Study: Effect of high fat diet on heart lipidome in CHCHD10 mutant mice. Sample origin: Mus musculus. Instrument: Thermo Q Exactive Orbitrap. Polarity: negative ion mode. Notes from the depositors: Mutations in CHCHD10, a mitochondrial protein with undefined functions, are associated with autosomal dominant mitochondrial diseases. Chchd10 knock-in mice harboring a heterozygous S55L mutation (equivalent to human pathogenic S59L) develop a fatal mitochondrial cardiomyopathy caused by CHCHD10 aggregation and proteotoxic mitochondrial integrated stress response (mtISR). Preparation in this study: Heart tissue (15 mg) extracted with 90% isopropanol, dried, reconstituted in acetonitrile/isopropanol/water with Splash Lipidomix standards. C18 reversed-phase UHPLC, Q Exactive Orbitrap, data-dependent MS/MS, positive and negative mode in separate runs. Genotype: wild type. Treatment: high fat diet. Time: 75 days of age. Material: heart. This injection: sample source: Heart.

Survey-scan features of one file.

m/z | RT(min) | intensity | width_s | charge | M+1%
263.0411 | 2.11 | 3.6e5 | 13 | 1 | 13
201.0382 | 2.11 | 2.0e5 | 6 | - | -
357.1065 | 2.11 | 2.0e5 | 13 | - | -
224.9575 | 2.11 | 1.9e5 | 8 | - | -
269.0881 | 2.11 | 1.8e5 | 14 | - | -
230.0356 | 2.11 | 1.3e5 | 7 | - | -
257.0757 | 2.11 | 1.1e5 | 7 | - | -
392.1196 | 2.11 | 1.0e5 | 6 | - | -
363.1114 | 2.11 | 9.8e4 | 8 | - | -
276.0775 | 2.11 | 9.5e4 | 7 | - | -
347.0789 | 2.11 | 9.3e4 | 4 | - | -
245.0485 | 2.11 | 9.0e4 | 5 | - | -
611.1465 | 2.11 | 8.3e4 | 25 | - | -
485.2006 | 2.11 | 8.2e4 | 7 | - | -
342.0880 | 2.11 | 7.6e4 | 9 | - | -
316.1211 | 2.11 | 7.6e4 | 5 | - | -
272.0901 | 2.11 | 7.0e4 | 9 | 1 | 30
243.0683 | 2.13 | 1.2e5 | 6 | - | -
359.1253 | 2.13 | 9.8e4 | 8 | 1 | 28
254.0804 | 2.13 | 6.7e4 | 8 | - | -
273.0385 | 2.13 | 6.3e4 | 5 | - | -
402.1379 | 2.15 | 1.9e5 | 7 | - | -
315.0969 | 2.15 | 1.1e5 | 9 | - | -
277.1230 | 2.17 | 6.9e5 | 8 | 1 | 15
323.0987 | 2.17 | 3.0e5 | 9 | 1 | 11
444.1487 | 2.17 | 1.4e5 | 7 | - | -
331.0845 | 2.17 | 1.2e5 | 7 | - | -
367.1547 | 2.17 | 1.1e5 | 8 | - | -
391.1165 | 2.17 | 7.6e4 | 9 | - | -
279.0725 | 2.17 | 6.8e4 | 7 | - | -
433.1268 | 2.17 | 6.4e4 | 9 | - | -
355.1105 | 2.19 | 2.8e5 | 8 | - | -
269.0437 | 2.19 | 2.1e5 | 8 | 1 | 11
409.1656 | 2.19 | 1.4e5 | 7 | - | -
233.0669 | 2.19 | 9.6e4 | 11 | - | -
319.1337 | 2.19 | 8.7e4 | 8 | - | -
298.9434 | 2.25 | 7.0e4 | 8 | - | -
659.3961 | 2.29 | 7.1e4 | 8 | 1 | 43
329.1150 | 2.37 | 8.1e4 | 11 | 1 | 25
369.2288 | 2.43 | 1.1e5 | 11 | 1 | 25
313.1203 | 2.57 | 7.7e4 | 28 | 1 | 20
242.1768 | 2.59 | 1.6e5 | 10 | 1 | 14
447.1355 | 2.66 | 1.6e5 | 10 | 1 | 23
329.2343 | 2.70 | 8.5e4 | 10 | 1 | 26
376.1775 | 2.72 | 2.3e5 | 10 | 1 | 24
581.2423 | 3.19 | 8.8e4 | 12 | 1 | 35
499.2607 | 3.29 | 2.5e5 | 10 | 1 | 26
488.2388 | 3.29 | 7.6e4 | 12 | 1 | 33
410.2223 | 3.31 | 5.1e5 | 8 | 1 | 26
785.4758 | 3.31 | 2.1e5 | 7 | 1 | 50
464.2773 | 3.31 | 1.7e5 | 10 | 1 | 29
472.2228 | 3.31 | 8.6e4 | 8 | 1 | 22
329.0477 | 3.47 | 4.8e5 | 8 | 1 | 12
375.0533 | 3.47 | 1.6e5 | 8 | 1 | 15
392.0437 | 3.47 | 1.3e5 | 8 | 1 | 15
365.0243 | 3.47 | 1.0e5 | 8 | 1 | 14
581.2422 | 3.55 | 1.9e5 | 11 | 1 | 41
243.1970 | 3.71 | 6.5e4 | 13 | 1 | 17
431.1849 | 3.77 | 4.7e5 | 9 | 1 | 24
448.1754 | 3.77 | 2.4e5 | 9 | 1 | 20
421.1564 | 3.77 | 1.7e5 | 9 | 1 | 21
661.2781 | 3.88 | 1.3e5 | 11 | 1 | 39
297.1536 | 3.96 | 4.8e5 | 18 | 1 | 16
265.1485 | 3.98 | 5.0e5 | 10 | 1 | 12
458.3137 | 4.14 | 7.8e4 | 14 | 1 | 26
269.2129 | 4.16 | 9.7e4 | 15 | 1 | 20
390.2410 | 4.18 | 7.6e4 | 9 | 1 | 25
643.2906 | 4.29 | 6.2e5 | 10 | 1 | 34
581.2421 | 4.31 | 6.1e4 | 9 | 1 | 38
610.3173 | 4.33 | 1.1e5 | 11 | 1 | 37
590.2514 | 4.33 | 8.8e4 | 10 | 1 | 33
586.3161 | 4.43 | 9.2e4 | 10 | 1 | 32
817.2346 | 4.45 | 7.3e4 | 8 | 1 | 52
484.3283 | 4.45 | 6.4e4 | 8 | 1 | 15
687.2772 | 4.47 | 7.1e5 | 8 | 1 | 33
739.2488 | 4.47 | 3.1e5 | 8 | 1 | 33
704.2683 | 4.47 | 2.4e5 | 8 | 1 | 27
1239.5858 | 4.47 | 1.7e5 | 7 | 1 | 55
749.2475 | 4.47 | 1.7e5 | 8 | 1 | 36
755.2646 | 4.47 | 1.6e5 | 8 | 1 | 38
295.2280 | 4.47 | 8.9e4 | 12 | 1 | 26
755.2228 | 4.47 | 7.8e4 | 8 | 1 | 22
1261.5673 | 4.47 | 7.0e4 | 6 | 1 | 69
771.2383 | 4.47 | 6.8e4 | 7 | - | -
807.2366 | 4.47 | 6.8e4 | 8 | 1 | 46
837.2272 | 4.47 | 6.4e4 | 10 | - | -
703.2508 | 4.49 | 1.4e5 | 8 | - | -
719.2141 | 4.49 | 1.0e5 | 8 | 1 | 46
677.2477 | 4.49 | 7.9e4 | 8 | 1 | 29
544.2686 | 4.51 | 2.7e5 | 10 | 1 | 31
239.1655 | 4.51 | 1.9e5 | 8 | 1 | 20
522.2630 | 4.55 | 1.6e5 | 10 | 1 | 41
379.1566 | 4.55 | 7.9e4 | 21 | 1 | 24
396.1466 | 4.57 | 1.1e5 | 22 | 1 | 20
309.1747 | 4.59 | 1.9e5 | 9 | 1 | 18
663.2772 | 4.59 | 8.9e4 | 9 | 1 | 34
215.1654 | 4.61 | 1.7e5 | 9 | 1 | 15
279.1640 | 4.61 | 1.4e5 | 9 | 1 | 14
555.2737 | 4.63 | 1.5e5 | 9 | 1 | 33
520.2691 | 4.63 | 6.1e4 | 11 | 1 | 35
645.3060 | 4.67 | 5.1e5 | 9 | 1 | 36
512.3003 | 4.71 | 1.6e5 | 9 | 1 | 25
570.2853 | 4.71 | 8.6e4 | 9 | 1 | 33
562.3163 | 4.77 | 5.2e5 | 10 | 1 | 28
531.2740 | 4.83 | 1.4e5 | 9 | 1 | 32
421.2275 | 4.85 | 8.6e4 | 9 | 1 | 22
317.2125 | 4.89 | 7.6e4 | 11 | - | -
353.2010 | 4.92 | 1.1e5 | 9 | 1 | 16
563.2568 | 4.96 | 2.6e5 | 11 | - | -
564.2964 | 4.96 | 7.7e4 | 8 | - | -
575.2607 | 4.98 | 1.5e5 | 7 | - | -
474.2624 | 4.99 | 2.4e5 | 8 | 1 | 23
816.2925 | 4.99 | 1.1e5 | 12 | - | -
762.2819 | 4.99 | 6.8e4 | 12 | - | -
481.2575 | 4.99 | 6.6e4 | 16 | - | -
327.2329 | 4.99 | 6.3e4 | 8 | - | -
512.2991 | 5.01 | 5.2e5 | 9 | 1 | 37
670.2900 | 5.01 | 1.6e5 | 12 | 1 | 43
1074.6060 | 5.01 | 1.5e5 | 7 | 1 | 66
410.2370 | 5.01 | 1.5e5 | 7 | - | -
816.2510 | 5.01 | 9.4e4 | 9 | - | -
878.2640 | 5.01 | 9.0e4 | 10 | - | -
1188.6374 | 5.01 | 8.8e4 | 6 | - | -
894.2371 | 5.01 | 8.2e4 | 5 | - | -
748.2658 | 5.01 | 8.2e4 | 8 | - | -
564.2600 | 5.01 | 8.1e4 | 12 | - | -
748.3058 | 5.03 | 5.0e5 | 10 | 1 | 42
1247.6501 | 5.03 | 4.7e5 | 8 | 1 | 65
758.2613 | 5.03 | 3.7e5 | 9 | 1 | 36
697.3089 | 5.03 | 2.6e5 | 12 | 1 | 47
1231.6347 | 5.03 | 2.4e5 | 8 | 1 | 78
241.1809 | 5.03 | 1.8e5 | 9 | - | -
764.2813 | 5.03 | 1.6e5 | 12 | - | -
527.3160 | 5.03 | 1.4e5 | 6 | 1 | 25
1263.6250 | 5.03 | 1.3e5 | 5 | 1 | 97
557.2885 | 5.03 | 1.3e5 | 6 | 1 | 54
762.2551 | 5.03 | 1.2e5 | 8 | - | -
1299.6203 | 5.03 | 1.1e5 | 6 | 1 | 79
1169.6346 | 5.03 | 1.0e5 | 8 | 1 | 82
727.2986 | 5.03 | 8.4e4 | 6 | 1 | 62
1377.6054 | 5.03 | 8.1e4 | 6 | - | -
914.3739 | 5.03 | 7.6e4 | 9 | - | -
689.2927 | 5.03 | 6.8e4 | 10 | - | -
742.2890 | 5.05 | 4.9e5 | 9 | 1 | 42
732.2898 | 5.05 | 4.6e5 | 10 | 1 | 27
696.2922 | 5.05 | 3.9e5 | 9 | - | -
485.0689 | 5.05 | 3.6e5 | 7 | 1 | 34
656.3214 | 5.05 | 3.4e5 | 7 | 1 | 46
1196.6531 | 5.05 | 1.9e5 | 8 | 1 | 88
700.3465 | 5.05 | 1.8e5 | 8 | 1 | 33
397.2263 | 5.05 | 1.7e5 | 7 | 1 | 18
531.2725 | 5.05 | 1.6e5 | 7 | - | -
656.3576 | 5.05 | 1.6e5 | 9 | 1 | 27
826.2492 | 5.05 | 1.6e5 | 12 | 1 | 38
757.2560 | 5.05 | 1.5e5 | 9 | - | -
1315.6363 | 5.05 | 1.3e5 | 8 | 1 | 62
799.2647 | 5.05 | 1.2e5 | 9 | - | -
1309.6189 | 5.05 | 1.1e5 | 7 | 1 | 81
794.2597 | 5.05 | 1.1e5 | 9 | - | -
611.9329 | 5.05 | 8.8e4 | 10 | - | -
825.2445 | 5.05 | 6.8e4 | 10 | - | -
1237.6201 | 5.05 | 6.2e4 | 7 | - | -
612.3723 | 5.07 | 2.8e5 | 9 | - | -
271.2281 | 5.07 | 2.4e5 | 15 | 1 | 28
652.3257 | 5.07 | 1.8e5 | 6 | 1 | 40
810.2761 | 5.07 | 1.8e5 | 12 | 1 | 45
460.3283 | 5.07 | 1.7e5 | 15 | 1 | 28
691.3408 | 5.07 | 1.3e5 | 9 | 1 | 36
784.2618 | 5.07 | 7.9e4 | 13 | - | -
699.3636 | 5.07 | 7.0e4 | 9 | - | -
726.3109 | 5.07 | 6.6e4 | 12 | - | -
645.3049 | 5.09 | 2.4e5 | 8 | 1 | 36
233.1546 | 5.09 | 1.7e5 | 15 | 1 | 18
800.2766 | 5.09 | 1.2e5 | 13 | - | -
749.2786 | 5.09 | 9.9e4 | 13 | - | -
832.2674 | 5.09 | 7.2e4 | 12 | 1 | 41
765.2922 | 5.11 | 9.0e4 | 13 | - | -
546.2838 | 5.11 | 6.9e4 | 7 | - | -
892.5172 | 5.13 | 1.0e5 | 7 | 1 | 42
441.2527 | 5.13 | 7.3e4 | 7 | - | -
348.2214 | 5.13 | 6.8e4 | 7 | - | -
570.2838 | 5.15 | 4.4e5 | 10 | - | -
393.1719 | 5.15 | 1.2e5 | 7 | - | -
410.1619 | 5.15 | 1.0e5 | 5 | - | -
590.3120 | 5.17 | 8.2e4 | 6 | - | -
653.3021 | 5.21 | 6.5e5 | 7 | 1 | 32
644.2367 | 5.21 | 2.2e5 | 13 | - | -
1165.9878 | 5.21 | 1.4e5 | 38 | - | -
575.2604 | 5.21 | 1.3e5 | 5 | - | -
303.2329 | 5.21 | 1.3e5 | 8 | - | -
736.2624 | 5.21 | 9.5e4 | 9 | - | -
1155.6632 | 5.23 | 5.9e5 | 8 | 1 | 73
295.2278 | 5.23 | 3.9e5 | 10 | 1 | 17
672.2919 | 5.23 | 2.4e5 | 10 | - | -
734.2604 | 5.23 | 1.9e5 | 6 | - | -
1032.5588 | 5.23 | 1.8e5 | 6 | - | -
1159.5980 | 5.23 | 1.6e5 | 8 | - | -
716.3060 | 5.23 | 1.0e5 | 6 | - | -
740.2792 | 5.23 | 6.6e4 | 10 | - | -
622.2549 | 5.25 | 7.4e5 | 9 | 1 | 26
640.3018 | 5.25 | 4.9e5 | 10 | 1 | 34
578.3014 | 5.25 | 4.5e5 | 9 | 1 | 30
1592.8958 | 5.25 | 2.3e5 | 7 | 1 | 80
665.2061 | 5.25 | 1.9e5 | 9 | - | -
724.3061 | 5.25 | 1.7e5 | 13 | - | -
1266.9855 | 5.25 | 1.5e5 | 7 | - | -
1197.5666 | 5.25 | 1.5e5 | 5 | - | -
868.5172 | 5.25 | 1.5e5 | 9 | - | -
1224.6542 | 5.25 | 7.3e4 | 6 | - | -
424.2475 | 5.25 | 6.2e4 | 8 | - | -
1071.5457 | 5.27 | 7.3e5 | 7 | 1 | 56
654.2368 | 5.27 | 3.6e5 | 10 | 1 | 38
327.2329 | 5.27 | 3.4e5 | 8 | 1 | 13
670.2090 | 5.27 | 2.2e5 | 6 | - | -
718.2892 | 5.27 | 1.8e5 | 8 | - | -
850.4709 | 5.27 | 1.8e5 | 6 | - | -
640.3267 | 5.27 | 1.6e5 | 8 | - | -
622.1769 | 5.27 | 1.5e5 | 6 | - | -
524.5965 | 5.27 | 1.4e5 | 8 | - | -
711.2122 | 5.27 | 1.3e5 | 7 | - | -
609.2567 | 5.28 | 7.9e5 | 12 | 1 | 26
486.3436 | 5.28 | 5.9e5 | 13 | 1 | 32
1135.5976 | 5.28 | 4.5e5 | 7 | 1 | 72
624.2028 | 5.28 | 3.7e5 | 7 | 1 | 27
293.1763 | 5.28 | 3.7e5 | 36 | - | -
660.2533 | 5.28 | 3.6e5 | 14 | 1 | 29
608.2389 | 5.28 | 2.1e5 | 20 | - | -
1165.5863 | 5.28 | 1.5e5 | 8 | - | -
625.2310 | 5.28 | 1.4e5 | 12 | - | -
469.2572 | 5.28 | 1.4e5 | 5 | - | -
672.2088 | 5.28 | 1.3e5 | 9 | - | -
676.2265 | 5.28 | 1.1e5 | 9 | - | -
1199.6523 | 5.28 | 1.0e5 | 8 | - | -
628.3264 | 5.28 | 1.0e5 | 7 | - | -
1151.5704 | 5.28 | 9.3e4 | 8 | - | -
624.1774 | 5.28 | 8.3e4 | 5 | - | -
571.2887 | 5.30 | 2.7e5 | 6 | - | -
298.2468 | 5.30 | 1.7e5 | 13 | - | -
722.2232 | 5.30 | 1.3e5 | 10 | - | -
323.1896 | 5.30 | 1.2e5 | 9 | - | -
582.2365 | 5.30 | 1.2e5 | 9 | - | -
581.3014 | 5.30 | 6.5e4 | 8 | - | -
565.2728 | 5.32 | 1.6e5 | 10 | - | -
645.2411 | 5.32 | 9.5e4 | 10 | - | -
343.2277 | 5.34 | 3.1e5 | 10 | 1 | 23
611.3132 | 5.34 | 2.4e5 | 8 | - | -
1175.6497 | 5.34 | 1.3e5 | 13 | - | -
478.2939 | 5.34 | 8.4e4 | 10 | - | -
1141.5857 | 5.34 | 7.9e4 | 7 | - | -
309.1703 | 5.34 | 7.5e4 | 9 | - | -
616.3025 | 5.36 | 6.6e5 | 8 | 1 | 25
554.3018 | 5.36 | 5.6e5 | 7 | 1 | 37
241.1809 | 5.36 | 5.2e5 | 8 | - | -
1107.6631 | 5.36 | 4.4e5 | 9 | 1 | 68
1151.6498 | 5.36 | 2.3e5 | 5 | 1 | 71
649.3102 | 5.36 | 1.8e5 | 5 | - | -
684.2897 | 5.36 | 1.4e5 | 6 | - | -
279.2328 | 5.36 | 1.2e5 | 6 | - | -
1179.5879 | 5.36 | 1.1e5 | 8 | - | -
608.3579 | 5.36 | 1.1e5 | 6 | - | -
762.2774 | 5.36 | 9.4e4 | 6 | - | -
291.1601 | 5.36 | 8.9e4 | 6 | - | -
297.2434 | 5.38 | 6.7e5 | 13 | - | -
533.2883 | 5.38 | 4.8e5 | 8 | 1 | 33
710.2610 | 5.38 | 2.6e5 | 6 | - | -
694.2885 | 5.38 | 1.8e5 | 7 | - | -
712.2613 | 5.38 | 1.5e5 | 5 | - | -
1100.6516 | 5.38 | 1.1e5 | 5 | - | -
1562.9395 | 5.38 | 1.1e5 | 6 | - | -
1127.5735 | 5.38 | 8.9e4 | 7 | 1 | 106
557.2877 | 5.40 | 3.2e5 | 7 | 1 | 29
1111.5982 | 5.40 | 2.7e5 | 12 | 1 | 67
1133.6785 | 5.40 | 2.6e5 | 7 | 1 | 61
1568.8911 | 5.40 | 1.6e5 | 9 | - | -
1093.6264 | 5.42 | 3.6e5 | 7 | 1 | 65
682.3341 | 5.42 | 3.0e5 | 9 | 1 | 40
631.3367 | 5.42 | 2.7e5 | 8 | 1 | 32
554.3248 | 5.42 | 2.2e5 | 8 | 1 | 40
1021.6177 | 5.42 | 2.0e5 | 6 | - | -
654.3412 | 5.42 | 1.7e5 | 7 | - | -
604.3184 | 5.42 | 1.3e5 | 7 | - | -
1069.6240 | 5.44 | 4.4e5 | 7 | 1 | 53
600.2034 | 5.44 | 1.9e5 | 7 | 1 | 46
303.2328 | 5.44 | 1.7e5 | 8 | - | -
645.2011 | 5.44 | 9.2e4 | 8 | - | -
826.4707 | 5.44 | 7.8e4 | 6 | - | -
647.3203 | 5.46 | 7.5e5 | 7 | 1 | 33
450.2627 | 5.46 | 6.8e5 | 9 | 1 | 25
1001.5641 | 5.46 | 6.7e5 | 7 | 1 | 78
585.2567 | 5.46 | 5.5e5 | 8 | 1 | 33
433.2360 | 5.46 | 4.0e5 | 9 | 1 | 33
1047.5454 | 5.46 | 2.9e5 | 8 | 1 | 78
630.2361 | 5.46 | 1.9e5 | 8 | - | -
584.2381 | 5.46 | 1.8e5 | 8 | - | -
596.3350 | 5.46 | 1.7e5 | 6 | 1 | 43
620.2368 | 5.46 | 1.5e5 | 8 | - | -
1135.5975 | 5.46 | 8.8e4 | 5 | - | -
718.2883 | 5.46 | 8.4e4 | 6 | - | -
641.2065 | 5.46 | 7.6e4 | 9 | - | -
598.2555 | 5.48 | 3.5e5 | 7 | 1 | 26
1023.5453 | 5.48 | 2.8e5 | 6 | 1 | 37
503.3159 | 5.48 | 2.0e5 | 7 | - | -
636.2540 | 5.48 | 2.0e5 | 7 | 1 | 64
558.2367 | 5.48 | 1.0e5 | 5 | - | -
601.2299 | 5.48 | 8.9e4 | 8 | - | -
620.2611 | 5.48 | 8.6e4 | 6 | - | -
485.2670 | 5.48 | 6.3e4 | 3 | - | -
367.2159 | 5.50 | 1.4e5 | 7 | - | -
637.3295 | 5.52 | 4.6e5 | 9 | 1 | 30
512.3589 | 5.53 | 1.6e5 | 12 | 1 | 42
639.2777 | 5.53 | 7.0e4 | 8 | - | -
650.9497 | 5.53 | 6.2e4 | 17 | - | -
235.9261 | 5.55 | 7.5e5 | 6 | - | -
231.9316 | 5.55 | 6.0e5 | 5 | - | -
710.2603 | 5.55 | 3.1e5 | 7 | - | -
709.2530 | 5.55 | 2.9e5 | 6 | - | -
301.2173 | 5.55 | 2.1e5 | 7 | - | -
265.1479 | 5.55 | 1.8e5 | 12 | - | -
566.3127 | 5.55 | 1.8e5 | 8 | - | -
664.2548 | 5.55 | 1.3e5 | 8 | - | -
1063.5989 | 5.55 | 8.0e4 | 8 | 1 | 92
995.6113 | 5.57 | 5.1e5 | 7 | 1 | 54
684.2901 | 5.57 | 1.7e5 | 12 | - | -
591.2876 | 5.57 | 1.7e5 | 10 | 1 | 44
323.2590 | 5.57 | 1.6e5 | 12 | 1 | 19
279.2328 | 5.57 | 1.3e5 | 7 | - | -
522.2838 | 5.57 | 1.3e5 | 7 | - | -
608.3577 | 5.57 | 1.2e5 | 8 | - | -
622.2893 | 5.57 | 1.1e5 | 9 | - | -
460.1560 | 5.57 | 9.9e4 | 6 | - | -
302.2205 | 5.57 | 9.7e4 | 5 | - | -
355.2046 | 5.57 | 8.0e4 | 5 | - | -
563.9790 | 5.57 | 7.7e4 | 8 | - | -
616.3024 | 5.59 | 6.3e5 | 9 | 1 | 32
554.3022 | 5.59 | 6.2e5 | 8 | 1 | 33
700.3055 | 5.59 | 3.8e5 | 12 | 1 | 29
838.5602 | 5.59 | 3.6e5 | 7 | 1 | 47
415.2255 | 5.59 | 3.3e5 | 6 | 1 | 22
387.2153 | 5.59 | 3.2e5 | 7 | 1 | 33
648.2924 | 5.59 | 3.1e5 | 10 | - | -
694.2890 | 5.59 | 3.0e5 | 8 | 1 | 32
1151.6495 | 5.59 | 2.9e5 | 7 | 1 | 77
594.2820 | 5.59 | 2.2e5 | 7 | 1 | 38
649.3103 | 5.59 | 1.8e5 | 8 | - | -
712.2621 | 5.59 | 1.8e5 | 8 | 1 | 28
977.5643 | 5.59 | 1.7e5 | 8 | - | -
1087.5982 | 5.59 | 1.5e5 | 15 | 1 | 97
1100.6537 | 5.59 | 1.4e5 | 8 | 1 | 79
716.2801 | 5.59 | 1.3e5 | 9 | - | -
762.2764 | 5.59 | 1.2e5 | 14 | - | -
411.2420 | 5.59 | 1.1e5 | 7 | - | -
539.2934 | 5.59 | 9.5e4 | 8 | - | -
1135.6324 | 5.59 | 9.0e4 | 5 | - | -
717.2954 | 5.59 | 7.8e4 | 6 | - | -
608.3207 | 5.59 | 7.6e4 | 7 | - | -
404.2053 | 5.59 | 7.2e4 | 5 | - | -
606.2364 | 5.59 | 6.4e4 | 8 | - | -
455.2032 | 5.59 | 6.4e4 | 5 | - | -
483.2728 | 5.61 | 7.9e5 | 7 | 1 | 24
643.3413 | 5.61 | 1.0e5 | 9 | - | -
611.2718 | 5.61 | 8.9e4 | 7 | - | -
752.2743 | 5.61 | 8.8e4 | 10 | - | -
1219.6369 | 5.61 | 8.6e4 | 7 | - | -
630.3416 | 5.61 | 7.6e4 | 8 | - | -
496.2684 | 5.61 | 7.5e4 | 3 | - | -
528.2732 | 5.63 | 6.1e5 | 6 | 1 | 22
526.3146 | 5.63 | 4.3e5 | 7 | 1 | 26
858.5327 | 5.63 | 1.1e5 | 6 | - | -
552.3310 | 5.63 | 9.9e4 | 6 | - | -
768.2933 | 5.65 | 1.1e5 | 12 | - | -
457.2743 | 5.65 | 6.5e4 | 5 | - | -
520.2696 | 5.67 | 2.9e5 | 8 | 1 | 26
567.2878 | 5.67 | 2.9e5 | 8 | 1 | 31
407.1875 | 5.67 | 1.3e5 | 12 | - | -
424.1776 | 5.67 | 1.1e5 | 19 | - | -
493.2514 | 5.67 | 1.1e5 | 7 | - | -
726.3217 | 5.67 | 8.2e4 | 8 | - | -
1109.6802 | 5.67 | 6.7e4 | 3 | 1 | 90
604.3482 | 5.67 | 6.2e4 | 6 | - | -
674.3065 | 5.67 | 6.0e4 | 7 | - | -
362.2372 | 5.69 | 6.9e5 | 8 | 1 | 19
658.3345 | 5.69 | 2.9e5 | 9 | 1 | 39
408.2519 | 5.69 | 1.2e5 | 6 | - | -
530.3252 | 5.69 | 9.0e4 | 5 | 1 | 38
559.3048 | 5.69 | 8.8e4 | 6 | 1 | 25
663.3449 | 5.69 | 8.6e4 | 10 | 1 | 47
580.3176 | 5.69 | 6.9e4 | 8 | - | -
207.1389 | 5.69 | 6.3e4 | 26 | - | -
1201.6688 | 5.69 | 6.2e4 | 5 | - | -
682.3342 | 5.71 | 7.0e5 | 8 | 1 | 41
604.3182 | 5.71 | 2.2e5 | 8 | 1 | 49
801.9843 | 5.71 | 2.1e5 | 7 | - | -
623.3200 | 5.71 | 2.1e5 | 7 | 1 | 30
607.3371 | 5.71 | 1.6e5 | 9 | - | -
698.3077 | 5.71 | 1.2e5 | 6 | - | -
665.2921 | 5.71 | 9.5e4 | 7 | - | -
784.9943 | 5.71 | 9.0e4 | 5 | - | -
699.3240 | 5.71 | 9.0e4 | 8 | - | -
642.3183 | 5.71 | 7.5e4 | 7 | - | -
908.5487 | 5.71 | 6.7e4 | 6 | - | -
